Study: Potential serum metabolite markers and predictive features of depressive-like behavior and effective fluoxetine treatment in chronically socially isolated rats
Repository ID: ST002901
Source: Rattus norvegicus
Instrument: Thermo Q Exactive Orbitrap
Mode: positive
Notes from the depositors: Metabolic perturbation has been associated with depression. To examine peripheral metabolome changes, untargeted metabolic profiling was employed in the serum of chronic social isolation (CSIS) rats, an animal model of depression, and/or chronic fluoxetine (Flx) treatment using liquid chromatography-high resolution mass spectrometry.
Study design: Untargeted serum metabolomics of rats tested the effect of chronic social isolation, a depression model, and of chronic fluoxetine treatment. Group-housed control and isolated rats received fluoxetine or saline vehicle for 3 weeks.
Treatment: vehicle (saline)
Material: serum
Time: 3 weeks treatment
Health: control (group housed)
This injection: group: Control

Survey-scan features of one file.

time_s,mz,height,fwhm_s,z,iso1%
531,79.0415,1.4e5,27,-,-
531,694.4215,1.4e5,13,-,-
534,240.0957,1.1e6,69,-,-
534,759.6348,9.9e5,13,-,-
534,123.0550,5.1e5,17,-,-
534,827.6600,5.0e5,13,-,-
534,829.6750,4.4e5,13,-,-
534,179.0623,1.1e5,33,-,-
537,717.5879,1.0e6,13,-,-
537,74.0232,3.0e5,10,-,-
537,207.0567,2.7e5,70,-,-
537,125.0151,1.8e5,27,-,-
541,130.0854,1.3e6,13,-,-
541,61.0398,1.3e6,56,-,-
541,255.1332,1.1e6,10,-,-
541,224.0832,6.0e5,63,-,-
541,226.0803,2.3e5,66,-,-
541,60.4798,1.7e5,13,-,-
541,141.1134,1.5e5,30,-,-
541,209.0539,1.2e5,53,-,-
544,60.4803,1.1e6,13,-,-
544,124.9992,3.0e5,20,-,-
544,140.0105,2.6e5,20,-,-
544,98.9841,2.4e5,23,-,-
544,166.0262,1.5e5,27,-,-
544,242.0753,1.4e5,23,-,-
544,61.0285,1.1e5,161,-,-
547,536.3710,1.5e6,13,-,-
547,542.3239,1.0e6,13,1,38
547,131.0909,7.4e5,13,-,-
547,130.5870,3.7e5,17,-,-
551,104.1033,3.1e5,17,-,-
551,130.3339,2.1e5,17,-,-
551,83.0679,1.8e5,63,-,-
551,502.3297,1.6e5,27,-,-
554,102.0548,8.2e5,13,-,-
554,86.0962,7.7e5,29,-,-
554,144.1017,7.3e5,23,-,-
554,124.3340,6.2e5,13,-,-
554,151.0580,5.7e5,13,-,-
554,103.0865,4.0e5,13,-,-
554,71.0713,2.4e5,13,-,-
554,83.0520,2.0e5,46,-,-
554,225.0864,1.6e5,79,-,-
554,82.0525,1.1e5,39,-,-
554,83.0806,1.1e5,76,-,-
557,478.3296,5.4e5,17,-,-
557,538.4222,3.7e5,10,-,-
557,83.0687,1.6e5,33,-,-
557,141.1021,8.7e4,33,-,-
561,90.0912,9.0e5,17,-,-
561,480.3083,6.9e5,20,-,-
561,584.3334,5.1e5,13,-,-
561,801.6809,3.9e5,26,1,30
561,189.1232,3.3e5,10,-,-
561,586.3490,2.9e5,13,-,-
564,506.3600,1.3e6,17,-,-
564,248.1488,1.1e6,13,-,-
564,83.0629,1.0e6,39,-,-
564,146.1173,1.0e6,13,-,-
564,204.1227,8.1e5,16,-,-
564,538.3499,6.7e5,13,-,-
564,105.0421,2.8e5,23,-,-
564,88.0756,2.8e5,16,-,-
564,264.0781,2.5e5,16,-,-
564,130.1589,2.2e5,42,-,-
567,468.3432,1.1e6,13,1,30
567,480.3439,8.1e5,10,-,-
567,129.1021,6.6e5,13,-,-
567,111.0551,3.0e5,23,-,-
567,194.1172,2.0e5,29,-,-
567,105.1102,1.9e5,23,-,-
567,125.0149,1.4e5,32,-,-
567,102.1275,1.3e5,36,-,-
567,310.1277,1.2e5,23,-,-
567,200.1277,9.8e4,19,-,-
567,92.1100,6.2e4,26,-,-
570,150.1123,1.5e6,13,-,-
570,266.0739,1.2e6,13,-,-
570,60.0445,8.3e5,26,-,-
570,83.0581,7.3e5,58,-,-
570,168.0651,6.9e5,16,-,-
570,144.0651,6.0e5,16,-,-
570,510.3178,4.3e5,13,-,-
570,83.0568,3.8e5,23,-,-
570,221.0915,2.9e5,19,-,-
570,382.2707,2.8e5,29,-,-
570,814.6844,2.2e5,26,-,-
570,516.1155,2.0e5,19,-,-
570,378.2395,1.6e5,26,-,-
570,130.0649,1.3e5,29,-,-
570,174.1275,9.7e4,29,-,-
570,186.9296,8.2e4,29,-,-
570,284.3301,6.4e4,23,-,-
574,102.0911,1.2e6,16,-,-
574,103.0387,1.2e6,13,-,-
574,512.3337,1.1e6,23,1,25
574,380.2550,8.3e5,33,-,-
574,378.1594,8.3e5,16,1,10
574,443.2596,4.8e5,16,1,27
574,145.0490,3.7e5,16,-,-
574,88.0503,3.5e5,13,-,-
574,357.1054,3.0e5,23,-,-
574,154.9899,2.5e5,26,-,-
574,146.0808,2.1e5,29,-,-
574,180.1005,2.0e5,16,-,-
574,142.0860,1.6e5,26,-,-
574,121.0841,7.6e4,29,-,-
574,83.0400,7.6e4,39,-,-
574,272.1341,6.8e4,26,-,-
577,123.0963,1.3e6,16,-,-
577,74.0235,1.2e6,13,-,-
577,180.0862,1.1e6,16,-,-
577,815.6978,9.7e5,33,-,-
577,213.9823,7.9e5,13,-,-
577,80.0493,7.8e5,13,-,-
577,576.3276,5.7e5,13,-,-
577,249.0078,5.6e5,13,-,-
577,172.9559,4.0e5,13,-,-
577,328.1381,3.8e5,23,-,-
577,782.5668,2.9e5,29,1,43
577,810.5974,2.8e5,26,1,64
577,260.1596,2.2e5,16,-,-
577,760.5794,2.1e5,16,-,-
577,127.0386,2.0e5,19,-,-
577,215.9793,1.9e5,16,-,-
577,264.2678,1.8e5,26,-,-
577,79.0415,1.7e5,16,-,-
577,784.5781,1.3e5,29,-,-
577,144.0806,1.1e5,26,-,-
577,808.5833,1.1e5,19,-,-
577,82.0416,7.6e4,42,-,-
577,97.0282,7.5e4,19,-,-
580,276.1433,1.4e6,16,1,16
580,64.0158,1.2e6,19,-,-
580,126.0659,9.8e5,19,-,-
580,76.0755,9.7e5,13,-,-
580,248.1485,9.3e5,13,-,-
580,758.5671,6.3e5,23,1,41
580,592.3230,5.6e5,13,-,-
580,219.1333,4.7e5,10,-,-
580,114.0912,4.2e5,13,-,-
580,104.0704,4.1e5,13,-,-
580,203.0520,3.2e5,16,-,-
580,786.5968,2.8e5,23,1,44
580,60.0558,2.7e5,26,-,-
580,245.1489,2.6e5,26,-,-
580,133.0606,2.5e5,16,-,-
580,162.0758,1.5e5,42,-,-
580,297.1433,1.3e5,26,-,-
580,230.1381,1.3e5,26,-,-
580,367.1491,1.0e5,48,-,-
580,546.2814,7.8e4,23,-,-
583,315.1111,9.6e5,10,-,-
583,140.1067,4.0e5,10,-,-
583,120.0653,9.8e4,29,-,-
583,195.1223,9.7e4,13,-,-
583,83.0708,6.1e4,16,-,-
583,106.0524,4.9e4,13,-,-
586,247.1282,1.2e6,16,1,12
586,158.1280,6.5e5,13,-,-
586,158.1408,4.5e5,10,-,-
586,414.1397,1.1e5,13,-,-
586,122.0267,1.0e5,36,-,-
590,245.1602,3.3e5,13,-,-
590,232.0433,1.1e5,16,-,-
593,527.0475,1.7e5,16,-,-
596,553.0576,8.4e5,16,-,-
596,874.0707,4.6e5,16,1,62
596,873.0739,4.2e5,16,-,-
596,872.0741,3.3e5,16,-,-
596,871.0756,2.9e5,13,-,-
596,821.0685,2.8e5,16,-,-
596,501.0507,2.5e5,20,-,-
596,442.0579,1.9e5,20,-,-
596,609.0524,1.4e5,20,-,-
596,450.0458,1.2e5,20,-,-
600,179.0401,1.6e6,20,-,-
600,340.0464,1.6e6,20,-,-
600,714.0628,1.4e6,20,-,-
600,707.0742,1.2e6,20,1,16
600,84.0806,1.2e6,19,-,-
600,336.0522,1.1e6,23,-,-
600,552.0586,1.1e6,20,-,-
600,554.0559,7.7e5,20,1,57
600,285.0461,6.1e5,23,-,-
600,446.0526,5.9e5,13,-,-
600,444.0552,5.9e5,20,-,-
600,551.0601,5.9e5,20,-,-
600,342.0434,5.6e5,23,-,-
600,550.0609,5.2e5,16,-,-
600,710.0684,4.7e5,20,-,-
600,499.0543,4.6e5,20,-,-
600,283.0491,4.0e5,20,-,-
600,448.0484,3.6e5,20,-,-
600,718.0570,3.5e5,20,-,-
600,607.0563,3.4e5,13,-,-
600,391.0521,3.4e5,20,-,-
600,94.0524,2.7e5,118,-,-
600,79.2283,2.7e5,20,-,-
600,79.0064,2.1e5,20,-,-
600,79.4503,2.0e5,16,-,-
600,606.0598,1.9e5,20,-,-
600,817.0711,1.5e5,20,-,-
600,289.0402,1.2e5,20,-,-
600,73.0340,1.1e5,16,-,-
603,121.0643,1.4e6,13,-,-
603,118.0993,1.3e6,16,-,-
603,91.0540,1.2e6,13,-,-
603,118.0713,1.2e6,19,-,-
603,118.0941,1.1e6,16,-,-
603,127.0755,1.0e6,13,-,-
603,156.0739,7.1e5,16,-,-
603,164.0700,4.9e5,13,-,-
603,160.0753,3.8e5,13,-,-
603,206.0809,3.1e5,13,-,-
606,180.0861,1.4e6,16,-,-
606,131.0894,1.3e6,16,-,-
606,295.1280,3.8e5,13,-,-
606,144.0804,3.7e5,26,-,-
606,183.0778,3.4e5,13,-,-
606,128.0703,2.6e5,49,-,-
606,109.0645,2.5e5,13,-,-
609,182.9848,1.4e6,36,-,-
609,110.0201,9.9e5,13,-,-
609,213.9824,8.7e5,26,-,-
609,154.9897,6.1e5,13,-,-
609,118.1013,6.1e5,26,-,-
609,118.0509,3.3e5,22,-,-
609,83.0676,1.3e5,29,-,-
612,160.0355,3.4e5,16,-,-
612,246.9925,2.0e5,16,-,-
612,118.0977,1.9e5,23,-,-
612,245.1600,1.2e5,20,-,-
615,121.0808,1.2e6,10,-,-
615,138.0515,5.6e5,16,-,-
615,157.0969,5.1e5,13,-,-
615,68.0496,3.2e5,10,-,-
619,520.3389,6.5e5,29,1,25
619,124.0390,5.1e5,10,-,-
619,257.0213,3.9e5,13,-,-
619,158.0808,3.7e5,16,-,-
619,166.0859,2.0e5,13,-,-
619,203.1499,1.9e5,10,-,-
619,312.1102,1.7e5,16,-,-
619,120.0654,1.7e5,16,-,-
619,786.5979,1.3e5,23,-,-
619,760.5779,1.1e5,20,-,-
619,216.1227,1.1e5,20,-,-
619,783.5689,1.0e5,23,-,-
619,523.3577,9.9e4,20,-,-
619,79.0415,6.2e4,27,-,-
622,496.3388,1.4e6,29,-,-
622,456.1853,8.4e5,23,1,25
622,148.0965,4.7e5,20,-,-
622,525.3734,1.6e5,23,-,-
622,114.0913,1.3e5,26,-,-
622,122.0268,1.2e5,13,-,-
622,545.3420,1.2e5,23,-,-
622,120.0555,1.2e5,53,-,-
622,759.5703,1.2e5,17,-,-
622,782.5677,1.1e5,20,-,-
622,225.0864,8.7e4,23,-,-
622,188.0702,7.6e4,10,-,-
622,498.3442,7.5e4,13,-,-
622,84.0442,6.7e4,20,-,-
625,245.1490,1.3e6,13,1,11
625,178.0859,1.2e6,13,-,-
625,123.0550,9.3e5,13,-,-
625,108.0680,3.7e5,154,-,-
625,88.0391,3.6e5,20,-,-
625,86.0598,3.6e5,13,-,-
625,171.1488,2.4e5,46,-,-
625,262.1279,1.6e5,20,-,-
625,195.1225,1.5e5,16,-,-
625,204.1226,1.5e5,26,-,-
625,212.0947,1.3e5,13,-,-
625,196.0964,1.2e5,10,-,-
625,133.0605,1.2e5,16,-,-
625,141.0656,8.1e4,13,-,-
625,297.1438,8.1e4,13,-,-
625,96.0442,5.1e4,27,-,-
625,146.0598,4.5e4,13,-,-
625,152.0702,4.5e4,13,-,-
625,156.0717,2.9e4,20,-,-
629,125.9376,1.4e6,13,-,-
629,134.0810,1.1e6,13,-,-
629,79.9896,9.1e5,10,-,-
629,123.0852,6.0e5,20,-,-
629,127.9350,5.2e5,13,-,-
629,88.0755,3.8e5,20,-,-
629,280.1384,3.1e5,20,1,13
629,146.1173,1.4e5,17,-,-
629,76.0757,7.1e4,33,-,-
629,204.1339,5.3e4,17,-,-
629,111.0915,4.0e4,13,-,-
632,127.1228,1.1e6,13,-,-
632,74.0964,1.1e6,27,-,-
632,259.0918,2.9e5,13,-,-
632,194.1173,2.2e5,20,-,-
632,189.0520,1.0e5,13,-,-
632,168.0385,6.8e4,20,-,-
632,81.0422,4.9e4,17,-,-
632,142.1225,4.1e4,17,-,-
632,85.0840,3.4e4,13,-,-
632,97.0759,3.2e4,13,-,-
635,182.0576,7.0e5,13,-,-
635,196.0732,2.9e5,13,-,-
635,534.2950,2.4e5,20,1,28
635,233.0782,2.1e5,33,-,-
635,558.2944,1.0e5,17,-,-
635,562.3257,8.7e4,17,-,-
635,582.2933,5.3e4,13,-,-
635,240.1054,3.0e4,17,-,-
639,112.8955,1.0e6,20,-,-
639,127.0500,7.7e5,13,-,-
639,280.8178,4.0e5,13,-,-
639,212.9557,3.7e5,17,-,-
639,114.8925,2.7e5,20,-,-
639,227.1385,1.3e5,10,-,-
639,534.6988,1.2e5,13,-,-
639,364.7790,1.1e5,13,-,-
639,366.7762,8.4e4,13,-,-
639,143.0812,6.0e4,20,-,-
639,83.0807,5.1e4,17,-,-
642,796.6116,1.3e6,13,-,-
642,166.9504,4.8e5,13,-,-
642,274.8726,3.5e5,17,-,-
642,282.8153,2.3e5,13,-,-
642,80.9866,1.9e5,10,-,-
642,448.7401,1.7e5,13,-,-
642,532.7011,1.6e5,13,-,-
642,442.7950,1.5e5,13,-,-
642,450.7380,1.4e5,10,-,-
642,616.6627,7.1e4,13,-,-
649,442.1694,5.1e5,13,-,-
649,85.0272,1.9e5,10,-,-
649,103.0864,1.6e5,20,-,-
649,98.0599,8.2e4,37,-,-
652,102.0912,1.6e6,13,1,6
652,162.0991,1.2e6,20,-,-
652,162.0970,1.0e6,16,-,-
652,426.2161,4.4e5,13,-,-
652,60.0801,3.3e5,20,-,-
652,106.0524,1.0e5,23,-,-
652,67.0291,5.2e4,50,-,-
655,144.0650,5.1e5,16,-,-
655,60.0806,4.8e5,16,-,-
655,79.0290,4.1e5,128,-,-
655,245.1489,3.4e5,20,-,-
655,760.9248,1.9e5,13,-,-
655,154.9899,1.8e5,30,-,-
655,120.0694,1.6e5,10,-,-
655,136.0754,1.2e5,23,-,-
655,100.1116,1.2e5,37,-,-
655,126.0546,9.7e4,30,-,-
655,85.0261,7.8e4,20,-,-
658,184.0938,1.3e6,16,-,-
658,162.1010,1.2e6,20,-,-
658,122.0711,1.1e6,37,-,-
658,144.9821,1.0e6,23,-,-
658,162.0888,8.7e5,20,-,-
658,182.9848,8.1e5,26,-,-
658,134.0811,5.9e5,13,-,-
658,162.0952,4.6e5,17,-,-
658,144.0477,4.3e5,37,-,-
658,166.0861,3.7e5,30,-,-
658,133.1050,1.7e5,53,-,-
658,66.0339,1.6e5,114,-,-
658,73.0879,7.7e4,20,-,-
662,123.0853,8.8e5,23,-,-
662,90.0912,4.6e5,56,-,-
662,70.0651,4.3e5,26,-,-
662,67.0417,3.9e5,251,-,-
662,197.0006,2.2e5,23,-,-
665,88.0756,6.1e5,23,-,-
665,158.1172,5.0e5,17,-,-
665,130.1589,4.9e5,33,-,-
665,146.9802,4.6e5,30,-,-
665,60.0558,4.1e5,20,-,-
665,120.0654,3.4e5,13,-,-
665,241.0990,2.7e5,23,-,-
665,138.9949,2.6e5,23,-,-
665,138.0546,2.3e5,13,-,-
665,101.0789,1.9e5,36,-,-
665,69.0447,8.2e4,26,-,-
668,86.0599,5.7e5,13,-,-
675,105.0402,1.4e6,46,-,-
675,90.9727,5.8e5,19,-,-
675,64.0193,5.6e5,10,-,-
675,216.9223,4.1e5,45,-,-
675,80.9478,1.8e5,45,-,-
678,707.9269,1.6e6,10,-,-
678,270.9770,1.6e6,42,-,-
678,91.9798,1.5e6,32,-,-
678,881.8773,1.3e6,10,-,-
678,175.0450,1.2e6,13,-,-
678,94.0619,1.2e6,10,-,-
678,843.9017,9.9e5,10,-,-
678,90.9733,9.0e5,29,-,-
